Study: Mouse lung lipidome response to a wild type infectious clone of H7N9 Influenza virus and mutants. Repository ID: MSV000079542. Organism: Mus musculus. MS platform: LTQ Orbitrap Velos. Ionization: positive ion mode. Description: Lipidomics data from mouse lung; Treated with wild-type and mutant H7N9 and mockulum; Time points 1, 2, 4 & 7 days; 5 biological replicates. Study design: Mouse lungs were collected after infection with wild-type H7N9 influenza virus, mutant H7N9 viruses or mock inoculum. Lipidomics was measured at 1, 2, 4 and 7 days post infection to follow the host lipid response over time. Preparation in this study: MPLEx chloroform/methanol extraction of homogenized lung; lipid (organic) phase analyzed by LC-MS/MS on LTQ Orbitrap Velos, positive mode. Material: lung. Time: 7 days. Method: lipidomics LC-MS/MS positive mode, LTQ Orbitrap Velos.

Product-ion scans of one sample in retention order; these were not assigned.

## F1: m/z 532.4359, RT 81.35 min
515.3908;100,
514.4594;76,
433.4105;40,
497.3093;12,
472.4601;11,
474.4316;10,
444.1490;7,
496.3735;7,
391.4463;6,
516.3449;6,
142.1309;6,
456.2953;6,
473.4316;5,
431.3946;5,
123.0797;5,
432.7704;5,
459.3761;5,
513.5378;4

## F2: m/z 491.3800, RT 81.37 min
473.3698;100,
431.3106;30,
435.1789;18,
403.2820;17,
474.3397;15,
433.4239;15,
455.4731;13,
392.3165;12,
417.3369;11,
391.4430;10,
450.0737;8,
446.4275;8,
333.1760;7,
475.2792;6,
432.4163;6,
449.3549;6,
445.4272;5,
463.3969;5

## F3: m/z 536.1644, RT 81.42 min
299.0620;100,
281.0514;83,
149.0449;59,
415.0369;48,
344.9767;23,
359.0287;16,
417.8574;16,
476.8706;15,
221.0845;13,
167.0554;12,
341.0183;12,
223.0637;11,
326.9657;7,
239.0944;7,
100.1122;7,
320.9198;5,
225.0428;4,
147.0656;4

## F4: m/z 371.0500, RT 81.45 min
195.0361;100,
116.9682;15,
329.0079;12,
310.9973;10,
268.9501;8,
371.0549;6,
353.0445;4,
159.0151;3,
192.8976;3,
118.9839;2

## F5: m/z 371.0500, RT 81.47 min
328.9984;100,
259.1334;79,
355.0487;60,
353.1641;39,
129.0045;25,
241.2214;23,
195.0044;22,
146.9897;21,
310.8792;20,
268.2509;13,
294.9449;13,
352.3136;9,
283.1537;8,
354.3040;7,
269.0547;6,
255.1135;6,
313.1996;6,
203.0854;5

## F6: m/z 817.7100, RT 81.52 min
184.0208;100,
799.9319;27,
185.0526;22,
799.2966;15,
757.7501;10,
759.8571;5,
186.0449;5,
677.7048;5,
781.8596;5,
758.8618;4,
800.8182;4,
574.2391;3,
723.6636;3,
632.7419;2,
678.6234;2,
773.8701;2,
687.5917;2,
775.5311;2

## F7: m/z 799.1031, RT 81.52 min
184.0733;100,
429.0657;20,
100.1124;16,
314.9256;12,
146.9816;12,
312.9242;11,
185.0769;7,
124.9994;6,
209.0777;6,
144.0380;6,
246.2475;6,
704.2861;5,
283.0622;5,
213.2489;5,
110.9123;5,
153.8306;4

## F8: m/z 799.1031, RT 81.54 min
739.5623;100,
781.6606;78,
657.6714;44,
780.7574;41,
740.7194;35,
755.5897;19,
183.9959;17,
605.0944;17,
725.5342;14,
738.6825;14,
756.6650;11,
741.6979;10,
765.5946;9,
782.7028;8,
616.9447;8,
525.4539;8,
683.6042;8,
736.6018;8

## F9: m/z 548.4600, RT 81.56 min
530.4374;100,
531.3759;59,
449.3762;47,
488.2133;26,
512.8209;23,
418.3029;22,
475.3685;21,
490.4555;19,
448.2358;19,
489.4677;15,
529.5853;10,
434.3681;9,
305.2091;9,
306.1541;8,
348.3609;8,
532.1870;6,
417.1440;6,
461.2235;6

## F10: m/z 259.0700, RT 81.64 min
240.9767;100,
217.0791;74,
242.1186;58,
199.1585;46,
157.0108;22,
188.9818;18,
213.0164;17,
175.1194;16,
201.2434;14,
203.1765;14,
185.1184;13,
227.1243;13,
171.0059;13,
161.0775;12,
159.1260;12,
152.0950;9,
231.2767;8,
177.1003;7

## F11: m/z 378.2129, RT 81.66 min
360.2786;100,
361.2773;52,
359.4076;26,
318.2084;24,
319.0745;16,
248.0896;16,
97.0615;15,
99.1338;14,
100.1082;14,
343.1057;13,
113.1428;11,
333.3374;9,
155.0574;9,
109.0816;9,
320.0408;9,
95.0464;8,
221.9077;8,
141.0352;8

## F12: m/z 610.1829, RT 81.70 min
355.0699;100,
221.0843;31,
285.0097;29,
299.0620;21,
149.0449;17,
281.0513;13,
239.0949;13,
400.9848;11,
415.0371;10,
283.2635;9,
418.9955;6,
344.9767;5,
266.9994;4,
167.0557;4,
100.1123;4,
225.0426;3

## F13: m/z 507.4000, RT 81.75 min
489.4394;100,
462.3528;84,
447.2538;22,
450.0702;17,
471.4633;15,
490.4109;14,
461.4417;12,
449.2642;11,
448.2007;11,
419.4573;7,
445.4223;6,
433.2245;6,
463.3721;5,
151.1306;4,
253.0811;4,
271.2771;4,
349.2996;3,
395.2563;3

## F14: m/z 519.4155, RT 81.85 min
501.4533;100,
459.3221;30,
461.3831;26,
502.3501;21,
445.3116;15,
483.4566;15,
500.7966;13,
387.1632;13,
420.3085;10,
503.2624;10,
443.3912;9,
431.4299;8,
195.0602;8,
313.1428;8,
311.2917;7,
460.3176;7,
255.1948;7,
281.2011;6

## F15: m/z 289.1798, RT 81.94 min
172.9715;100,
174.9144;83,
106.0864;51,
228.2036;24,
229.0345;22,
144.9402;21,
107.0897;17,
116.9090;16,
271.1669;11,
162.9737;9,
271.2038;8,
190.9825;7,
224.9653;6,
227.2020;6,
130.9247;5,
95.0859;5,
98.9842;5,
124.9995;5

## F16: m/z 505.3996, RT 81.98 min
487.3422;100,
447.1673;40,
445.3730;36,
488.3245;24,
417.2841;20,
311.3626;15,
403.4005;14,
469.4764;12,
443.6619;11,
405.3309;10,
463.4398;9,
496.9377;9,
429.3514;8,
359.1660;7,
357.2209;7,
470.3694;7,
446.4759;7,
434.1980;7

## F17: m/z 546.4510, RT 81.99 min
447.3582;100,
529.3687;24,
528.4728;16,
446.6990;5,
486.3295;3,
462.2962;2

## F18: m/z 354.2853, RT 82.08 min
103.0596;100,
175.0607;64,
337.2311;28,
336.3803;7

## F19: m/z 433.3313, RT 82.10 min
275.0658;100,
289.0776;84,
141.0585;63,
320.9373;51,
127.0507;51,
322.8943;40,
293.1303;27,
85.1169;26,
415.3247;23,
307.1685;19,
148.9879;16,
99.0933;13,
416.2483;7,
318.8518;7,
210.9576;6,
208.8944;5,
373.2913;5,
345.1581;4

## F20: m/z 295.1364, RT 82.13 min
277.1909;100,
237.0517;100,
235.2310;18,
259.2026;13,
237.9814;10,
221.2363;10,
278.2288;9,
253.1871;7,
123.0801;7,
149.0517;7,
157.1630;7,
165.1443;6,
267.1818;6,
137.1235;6,
241.1821;6,
181.2238;5,
179.1728;4,
141.0788;4

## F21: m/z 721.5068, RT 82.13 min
184.0732;100,
185.0771;14,
100.1126;3,
124.9994;3,
284.1255;2,
288.9397;2,
466.9422;2,
493.7510;2,
611.8982;2

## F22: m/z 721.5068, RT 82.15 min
703.6525;100,
184.0481;61,
661.4863;52,
704.6755;20,
633.3678;19,
597.6012;14,
662.4750;13,
185.0584;12,
535.4362;11,
623.5756;11,
647.1743;11,
489.3194;11,
663.5027;10,
563.2992;10,
591.4448;10,
449.2915;10,
533.5775;9,
657.7729;9

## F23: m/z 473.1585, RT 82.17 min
195.0358;100,
237.0827;43,
417.2195;17,
116.9679;17,
103.0754;14,
361.1577;9,
267.1191;6,
100.1118;4,
325.1635;4,
123.0418;4,
255.1201;4,
195.0993;4,
281.1393;3,
181.0848;3,
209.0796;3,
296.9419;3,
305.0903;3,
197.0795;3

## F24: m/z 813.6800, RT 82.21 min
184.0344;100,
795.6964;32,
628.5966;15,
673.6687;5,
753.7042;4,
754.5011;4,
755.7054;3,
796.6666;2

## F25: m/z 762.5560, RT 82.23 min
663.4719;100,
184.0294;38,
607.5057;9,
744.8624;7,
664.0869;5,
577.5208;4,
745.7023;3,
621.5616;2,
185.0581;2,
702.5980;2,
507.1552;2

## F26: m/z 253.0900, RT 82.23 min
168.9840;100,
108.9266;48,
211.0309;23,
132.9630;16,
126.9372;12,
195.0360;8,
100.1123;6,
116.9682;6,
150.9736;5,
235.1674;4,
195.1008;3,
149.1326;3,
217.1593;3,
179.0680;2,
109.1014;2,
211.1543;2,
95.0857;2,
123.1171;2

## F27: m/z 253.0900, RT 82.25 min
210.9929;100,
235.1548;61,
195.0445;18,
217.1418;12,
193.1007;11,
59.0417;7,
207.2011;6,
168.9931;6,
197.1132;4,
179.0579;3,
151.0349;3,
236.1481;3,
123.0941;3,
137.0623;3,
109.0700;3,
175.0408;2,
225.2054;2

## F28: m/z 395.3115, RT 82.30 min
377.2967;100,
335.2897;17,
359.3377;17,
378.3113;13,
349.3808;10,
151.0607;9,
123.0217;8,
137.1562;7,
337.2224;7,
233.2502;7,
235.2155;6,
193.1929;6,
351.2922;6,
307.2165;6,
333.3795;6,
321.2265;5,
179.1922;5,
279.1360;5

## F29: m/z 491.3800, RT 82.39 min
473.4091;100,
431.3048;25,
474.4771;21,
403.3827;20,
435.3651;16,
433.4771;15,
392.3305;15,
455.4536;13,
391.4231;11,
482.2542;10,
483.0074;8,
445.4981;8,
417.3635;7,
446.3861;6,
463.5279;6,
333.2397;5,
432.3384;5,
255.2404;5

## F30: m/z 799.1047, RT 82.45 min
184.0733;100,
429.0652;29,
146.9825;16,
593.5875;8,
100.1124;7,
739.5542;7,
120.9660;7,
653.3458;5,
437.1523;5,
530.5829;5,
311.9819;5,
245.1215;5,
317.8895;5,
303.0103;5,
139.8321;5,
621.6285;4,
464.9821;4

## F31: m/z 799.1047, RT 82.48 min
739.6986;100,
781.6775;70,
740.6418;59,
780.7948;52,
755.5878;42,
183.9603;25,
657.6515;23,
756.7635;15,
525.4741;14,
553.5086;13,
365.2132;12,
753.8099;11,
711.5753;11,
763.6887;10,
429.1388;10,
605.3625;9,
723.6169;9,
668.8903;9

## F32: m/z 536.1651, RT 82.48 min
299.0619;100,
281.0513;77,
149.0449;58,
415.0368;38,
344.9764;26,
417.8571;19,
359.0287;15,
221.0842;13,
167.0553;12,
476.8709;12,
223.0634;10,
341.0180;10,
326.9661;7,
239.0950;6,
147.0657;5,
100.1122;5,
225.0434;5,
320.9192;5

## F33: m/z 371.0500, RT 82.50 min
195.0359;100,
116.9681;15,
329.0075;11,
310.9969;10,
268.9498;8,
371.0546;6,
353.0440;4,
192.8973;2,
159.0150;2

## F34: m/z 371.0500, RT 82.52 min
328.9915;100,
259.1418;87,
355.0734;50,
353.2302;35,
241.1135;29,
147.0591;23,
128.9815;22,
195.0067;21,
311.0527;19,
268.2538;10,
295.0387;10,
297.2258;6,
354.2363;6,
111.0511;6,
283.1736;5,
325.3486;5,
255.1903;5,
269.1270;4

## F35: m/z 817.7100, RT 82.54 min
184.0326;100,
799.6843;44,
185.0144;17,
757.7072;11,
759.6580;10,
632.6188;9,
800.5963;9,
758.6672;7,
677.6501;6,
687.5991;5,
775.7455;4,
186.0981;4,
781.8088;3,
755.5731;3,
645.6156;3,
627.6954;3,
729.7488;2,
743.7500;2

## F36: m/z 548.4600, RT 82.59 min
530.5410;100,
449.4006;51,
531.4435;50,
490.3152;24,
488.4622;15,
475.4789;15,
529.7974;14,
418.2768;13,
448.2461;12,
489.4800;12,
491.3412;11,
502.5869;10,
513.4040;10,
493.3841;9,
460.5426;9,
306.2792;9,
193.0213;8,
532.3929;7

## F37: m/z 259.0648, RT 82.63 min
241.1174;100,
217.0842;74,
242.1253;38,
203.2031;30,
199.1967;28,
215.0998;21,
185.1721;21,
175.1069;16,
201.1583;16,
227.2485;15,
141.0961;11,
231.1776;10,
147.1936;10,
156.9863;9,
149.0944;8,
213.0486;7,
151.1363;7,
205.2376;7

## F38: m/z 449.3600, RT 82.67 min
291.0925;100,
431.3701;96,
290.1348;90,
141.0988;82,
142.0882;62,
289.1733;45,
309.1610;43,
308.1492;33,
389.2728;29,
99.0733;24,
143.0460;16,
391.2745;16,
432.2050;14,
403.4272;10,
307.1898;10,
335.2350;8,
413.3465;7,
433.1268;7

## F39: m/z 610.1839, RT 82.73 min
355.0702;100,
285.0100;29,
221.0845;29,
299.0621;21,
149.0450;16,
281.0516;15,
239.0950;14,
400.9853;12,
415.0374;9,
283.2639;8,
418.9960;7,
266.9994;5,
344.9762;4,
167.0557;4,
100.1122;4,
225.0433;2

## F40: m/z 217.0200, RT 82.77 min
199.1461;100,
157.0386;77,
173.0096;49,
155.0996;33,
176.0007;30,
157.9792;20,
200.1178;12,
175.1158;11,
185.0742;9,
115.1111;9,
111.1344;8,
121.0813;8,
125.0789;6,
146.9915;5,
119.1598;5,
174.2030;5,
138.9728;5,
127.0307;4

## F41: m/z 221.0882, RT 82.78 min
221.0878;100,
118.9838;59,
161.0306;43,
179.0413;14,
104.9681;7,
116.9682;4,
132.9994;3,
102.9525;2,
160.9269;2,
136.9943;2,
90.9525;1

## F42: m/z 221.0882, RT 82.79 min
203.1764;100,
161.0311;34,
163.0331;25,
177.1400;18,
175.1033;16,
179.0874;13,
123.1551;12,
164.9946;11,
204.0765;10,
137.1708;7,
193.0947;7,
150.9575;5,
147.1044;5,
176.0909;4,
95.0595;4,
121.0578;4,
139.0537;3,
180.0263;3

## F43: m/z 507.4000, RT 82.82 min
489.3889;100,
462.3510;66,
507.4050;34,
447.1841;29,
449.9242;18,
490.3004;16,
461.3521;11,
449.2302;11,
448.2839;10,
471.4112;9,
488.4909;9,
433.4262;8,
445.3187;5,
465.4103;5,
419.4278;4,
443.4738;4,
277.1768;4,
321.1938;4

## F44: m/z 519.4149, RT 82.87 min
501.4441;100,
459.1913;24,
461.3696;17,
500.5244;11,
445.3023;10,
502.3696;10,
313.1334;9,
483.3387;9,
431.3718;8,
420.3568;7,
387.3151;7,
253.1415;7,
443.2804;7,
255.1642;6,
475.4721;6,
371.0840;6,
484.3165;5,
402.8867;5

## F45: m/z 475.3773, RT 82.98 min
419.2263;100,
457.3561;58,
475.3727;49,
415.2247;21,
303.1288;18,
317.1690;17,
387.2858;13,
289.1454;13,
307.2097;13,
363.1372;12,
169.1263;12,
141.0549;11,
417.2855;11,
458.2783;11,
321.1974;9,
401.1210;9,
239.0734;9,
155.1313;8

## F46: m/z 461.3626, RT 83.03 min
149.0233;100,
255.1212;10,
100.1122;9,
387.1698;9,
269.1353;5,
329.1552;4,
101.1156;3,
123.0425;3,
181.0831;3,
401.7164;3,
170.1496;3,
163.1095;3,
373.3363;2,
137.0583;2,
157.8475;2,
108.1420;2

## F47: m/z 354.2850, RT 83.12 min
103.0728;100,
175.1036;70,
337.2740;29

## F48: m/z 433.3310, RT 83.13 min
289.0444;100,
275.0810;98,
127.0905;62,
141.0778;62,
320.9439;58,
322.9067;44,
85.0839;33,
293.1664;28,
307.1899;28,
415.3638;23,
148.9830;18,
99.0743;14,
210.9636;8,
318.9292;7,
416.3496;6,
321.9928;5,
375.2991;5,
373.2780;4

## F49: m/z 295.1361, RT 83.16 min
237.0821;100,
277.1714;93,
259.1454;17,
235.1837;14,
149.0762;9,
249.1225;9,
278.2088;7,
221.1869;7,
253.2129;6,
267.1765;6,
123.0658;5,
137.1005;5,
207.2092;5,
179.1557;5,
157.0645;5,
263.2480;4,
177.1598;4,
219.1975;4

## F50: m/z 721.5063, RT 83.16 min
184.0733;100,
185.0771;15,
434.7308;3,
287.8818;3,
146.9828;3,
100.1129;2,
445.0702;2,
650.7939;2,
205.9494;2,
134.1632;2,
439.0289;2,
715.6018;2

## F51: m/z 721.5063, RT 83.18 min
661.4325;100,
703.6208;98,
183.9901;47,
663.5681;25,
704.5846;23,
597.5118;22,
623.5734;21,
591.4564;19,
647.5546;18,
685.6519;17,
533.3376;15,
575.4683;14,
702.6373;14,
417.4366;13,
691.5378;13,
675.5186;12,
580.7122;10,
185.0896;9

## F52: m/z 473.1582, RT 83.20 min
195.0361;100,
237.0832;34,
417.2192;21,
116.9682;20,
103.0755;17,
361.1573;13,
267.1201;8,
341.1572;6,
296.9402;6,
167.1541;5,
100.1116;5,
123.0418;4,
209.0778;4,
399.2011;4,
255.1201;4,
281.1380;3,
109.1006;3,
313.1601;3

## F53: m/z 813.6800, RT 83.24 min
184.0267;100,
795.7120;35,
628.5865;16,
754.7849;5,
755.7426;4,
753.7123;3,
796.7010;3,
673.6011;3,
728.5682;3

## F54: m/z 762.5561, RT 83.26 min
663.4785;100,
183.9804;41,
607.3736;8,
744.6514;5,
745.5797;4,
577.5680;3,
664.3938;2,
185.0077;2,
702.5529;2

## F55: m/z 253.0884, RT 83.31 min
210.9639;100,
235.1443;64,
195.0031;24,
192.9380;17,
168.9276;8,
217.1185;8,
179.0587;4,
207.2079;4,
137.1178;4,
123.0462;3,
151.0647;3,
197.1501;3,
177.0925;3,
97.0988;2,
153.0681;2,
193.8733;2,
175.1332;2

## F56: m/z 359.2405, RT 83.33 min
341.2600;100,
342.2909;44,
299.2371;26,
317.1702;20,
123.0596;17,
271.2502;15,
211.1230;14,
323.2904;12,
313.2663;9,
193.1725;8,
285.2097;8,
113.1489;7,
201.2166;7,
241.1114;7,
259.1762;7,
328.9291;6,
111.1077;6,
314.2664;6

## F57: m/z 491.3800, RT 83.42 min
473.3907;100,
431.2870;30,
455.2677;17,
433.3312;17,
435.2050;15,
482.9230;14,
474.4064;14,
403.2505;13,
392.2535;11,
417.4246;9,
446.3916;6,
445.3657;6,
450.0620;5,
447.3263;5,
449.2762;5,
434.4060;4,
379.3096;4,
419.2968;4

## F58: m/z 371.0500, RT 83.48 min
195.0361;100,
116.9682;14,
329.0079;11,
310.9973;11,
268.9500;8,
371.0552;6,
353.0441;4,
159.0150;3,
106.0864;2,
192.8977;2

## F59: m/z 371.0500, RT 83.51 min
328.9480;100,
259.1508;72,
355.0423;43,
353.1902;40,
128.9966;30,
241.0475;24,
194.9610;19,
147.0919;17,
311.0637;16,
352.2498;12,
294.9611;11,
283.1622;6,
202.9063;5,
354.2162;5,
268.2604;5,
111.1300;5,
100.1398;5,
297.0898;4

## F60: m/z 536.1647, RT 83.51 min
299.0621;100,
281.0515;82,
149.0450;57,
415.0372;43,
344.9765;24,
476.8708;18,
417.8577;18,
359.0286;16,
221.0842;13,
167.0555;12,
341.0181;11,
223.0637;11,
326.9661;6,
239.0950;6,
100.1123;6,
320.9204;5,
358.8450;5,
225.0428;4

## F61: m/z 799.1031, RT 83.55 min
184.0733;100,
429.0648;29,
739.5613;11,
100.1124;10,
314.9242;9,
146.9818;9,
126.0486;6,
593.5958;6,
764.0616;5,
526.5468;5,
164.0074;5,
448.9077;5,
120.9651;5,
114.1386;5,
755.5226;5,
333.8163;5,
179.1655;5,
223.9403;5

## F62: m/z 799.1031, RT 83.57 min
739.7161;100,
781.7759;71,
780.7517;65,
740.6510;48,
657.7333;30,
755.5453;29,
184.0108;24,
756.6309;19,
738.6652;15,
605.1561;13,
741.5736;11,
587.2101;11,
699.7076;10,
762.7356;8,
479.3620;8,
411.0577;8,
710.5735;8,
669.4918;8

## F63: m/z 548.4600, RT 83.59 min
530.4821;100,
531.4130;63,
449.4201;35,
488.4717;25,
491.2886;18,
306.1940;16,
513.3560;15,
448.4839;15,
475.3880;14,
539.8355;13,
490.2557;12,
512.5491;12,
418.4075;9,
532.1379;9,
504.5068;7,
489.4294;7,
495.3537;6,
506.3676;5

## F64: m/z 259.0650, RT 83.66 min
241.1859;100,
216.9767;82,
242.1674;53,
199.0904;43,
215.0751;29,
156.9489;26,
175.1428;22,
213.2211;21,
231.1469;20,
200.8204;18,
185.1289;15,
135.0986;15,
214.1879;14,
203.1570;14,
216.1812;13,
198.1186;12,
128.1223;11,
227.2596;10

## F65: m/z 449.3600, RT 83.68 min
449.3560;100,
149.0229;40,
150.0273;38,
109.1013;36,
123.1168;28,
151.0280;19,
95.0854;19,
111.1164;17,
123.0803;16,
141.9827;13,
342.8498;13,
352.2117;12,
277.1481;12,
359.3524;11,
172.1697;11,
225.7541;11

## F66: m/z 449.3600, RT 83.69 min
291.1197;100,
290.1808;83,
141.0539;70,
431.3206;63,
142.0950;57,
449.3582;47,
289.1873;42,
309.1732;29,
308.2585;22,
389.2766;19,
432.3919;16,
100.0974;15,
143.1651;15,
413.3823;8,
307.1998;8,
433.2100;7,
391.2994;7,
375.2331;7

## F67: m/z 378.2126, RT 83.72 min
360.3047;100,
361.2081;75,
99.1102;24,
320.1394;24,
318.2052;22,
319.1104;21,
343.2987;18,
321.1166;16,
115.0831;15,
290.2581;14,
248.1886;13,
195.1215;12,
113.1227;12,
279.1648;11,
334.3440;11,
342.3694;10,
301.2685;10,
336.1996;10

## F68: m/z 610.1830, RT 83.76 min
355.0701;100,
285.0099;30,
221.0844;28,
299.0620;19,
281.0514;16,
149.0449;16,
400.9848;12,
239.0950;12,
415.0372;9,
283.2632;8,
418.9949;6,
344.9763;4,
266.9987;4,
100.1123;3,
167.0558;3,
225.0428;3

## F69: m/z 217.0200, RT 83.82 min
199.0840;100,
157.0805;84,
176.0086;56,
173.1004;55,
155.0764;25,
158.0367;22,
200.2406;19,
175.0589;18,
135.1049;10,
159.1099;9,
143.1409;9,
185.1402;9,
128.9907;8,
161.1063;8,
179.0684;8,
109.1249;6,
181.9431;6,
177.1719;6

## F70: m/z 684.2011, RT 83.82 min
359.0287;100,
341.0179;61,
149.0448;43,
225.0429;42,
221.0844;39,
285.0098;35,
355.0693;29,
299.0619;20,
239.0946;17,
281.0514;15,
400.9847;14,
167.0551;9,
324.9866;7,
266.9988;6,
418.9927;6,
223.0627;5,
429.0892;5,
569.4071;4

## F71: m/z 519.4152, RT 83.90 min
501.4396;100,
459.3698;39,
502.4586;31,
461.4182;20,
483.4379;10,
500.4638;10,
255.1227;10,
431.4295;10,
457.4711;9,
445.2941;9,
477.1687;9,
313.3082;8,
420.4192;8,
387.3152;8,
473.4911;7,
419.4355;7,
503.3169;7,
281.1751;7

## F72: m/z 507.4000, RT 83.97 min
489.4847;100,
462.3891;58,
447.4195;20,
490.3920;13,
450.0551;13,
449.3138;10,
471.5670;9,
433.3834;9,
448.3130;8,
419.4645;7,
389.2690;6,
349.2990;6,
463.3334;5,
271.1953;4,
321.3481;4,
443.4677;4,
407.4713;4,
403.3284;4

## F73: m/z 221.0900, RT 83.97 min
118.9838;100,
221.0875;90,
161.0307;54,
179.0414;20,
104.9682;12,
116.9682;8,
132.9994;5,
102.9526;5,
160.9268;3,
90.9526;3,
136.9944;2

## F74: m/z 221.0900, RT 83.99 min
203.0920;100,
161.1420;35,
193.1083;19,
163.1786;18,
165.0983;17,
179.1551;17,
177.1601;14,
151.1560;8,
179.9505;5,
149.1100;4,
164.2113;4,
204.0721;4,
175.9621;4,
161.9690;3,
131.0822;3,
145.0722;3,
125.0862;3,
111.0884;2
